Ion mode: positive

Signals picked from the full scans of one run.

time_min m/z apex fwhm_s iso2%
12.50 672.276 5.3e1 25 -
12.50 637.270 3.8e1 7 -
12.51 604.107 3.8e1 5 -
12.51 243.207 3.7e1 4 -
12.52 687.294 4.5e1 7 -
12.52 952.433 3.9e1 7 -
12.53 309.203 5.1e1 8 -
12.54 673.269 9.5e1 4 -
12.55 186.982 6.2e1 41 -
12.56 245.880 4.4e1 14 -
12.57 655.273 5.1e1 7 -
12.57 686.292 4.8e1 25 -
12.57 595.476 4.0e1 19 -
12.58 949.412 9.4e1 3 -
12.58 674.288 6.0e1 8 -
12.58 278.053 3.9e1 7 -
12.60 705.283 5.0e1 28 -
12.61 101.072 8.0e1 89 -
12.62 243.212 4.1e1 6 -
12.63 687.279 5.1e1 9 -
12.63 951.405 4.5e1 5 -
12.64 409.270 1.1e2 6 -
12.65 276.053 8.4e1 28 -
12.65 603.095 8.2e1 23 -
12.65 252.085 7.3e1 6 -
12.65 485.200 4.9e1 7 -
12.65 269.178 4.1e1 15 -
12.66 469.236 1.2e2 14 -
12.66 279.156 9.6e1 10 -
12.66 506.168 7.1e1 11 -
12.66 686.300 4.6e1 6 -
12.67 337.264 6.1e1 10 -
12.68 391.280 3.7e1 8 -
12.70 504.175 1.5e2 7 -
12.70 309.204 5.6e1 7 -
12.70 951.423 6.5e1 19 -
12.70 141.988 4.6e1 4 -
12.71 140.994 6.4e1 4 -
12.71 205.086 6.1e1 28 -
12.71 229.143 4.1e1 13 -
12.72 408.266 1.1e2 31 -
12.72 244.953 9.6e1 16 -
12.72 391.273 4.1e1 8 -
12.72 223.988 3.9e1 25 -
12.73 485.210 4.9e1 3 -
12.73 140.955 4.3e1 4 -
12.75 409.273 1.7e2 24 -
12.75 529.355 3.7e1 4 -
12.76 252.086 5.4e1 5 -
12.76 707.465 4.5e1 9 -
12.76 673.288 1.3e2 19 -
12.76 672.282 6.0e1 12 -
12.76 485.199 4.9e1 6 -
12.77 689.284 6.6e1 5 -
12.77 732.569 3.7e1 7 -
12.79 140.993 8.9e1 4 -
12.80 245.882 4.8e1 12 -
12.81 410.276 5.5e1 10 -
12.82 112.517 3.6e1 16 -
12.83 615.404 4.1e1 7 -
12.85 633.413 4.6e1 26 -
12.85 634.441 4.6e1 6 -
12.87 407.255 4.3e1 17 -
12.88 689.292 6.6e1 6 -
12.89 637.267 5.1e1 11 -
12.92 243.884 9.9e1 23 -
12.92 336.261 4.1e1 6 -
12.94 111.520 6.1e1 13 -
12.94 142.992 4.1e1 8 -
12.94 353.266 4.1e1 8 -
12.94 223.987 3.7e1 10 -
12.95 640.293 1.0e2 4 -
12.95 743.483 3.7e1 16 -
12.96 623.288 7.8e1 13 -
12.96 391.280 3.8e1 9 -
12.97 140.989 1.1e2 5 -
12.97 572.476 4.7e1 15 -
12.98 311.258 5.9e1 12 -
12.99 637.273 5.3e1 7 -
12.99 624.285 4.1e1 8 -
12.99 707.469 4.0e1 13 -
13.00 658.292 9.1e1 7 -
13.00 142.988 4.5e1 9 -
13.01 671.285 4.7e1 10 -
13.01 141.984 3.8e1 8 -
13.02 707.299 3.7e1 7 -
13.06 142.991 3.7e1 4 -
13.08 447.254 6.2e1 12 -
13.09 732.560 4.8e1 10 -
13.10 245.880 5.3e1 32 -
13.10 595.478 4.6e1 11 -
13.11 391.286 3.9e1 3 -
13.11 691.294 4.9e1 13 -
13.11 707.471 4.4e1 9 -
13.12 572.472 4.4e1 8 -
13.12 638.270 4.1e1 4 -
13.14 140.990 9.0e1 7 -
13.16 311.257 5.1e1 9 -
13.16 629.258 3.8e1 7 -
13.17 447.246 4.7e1 5 -
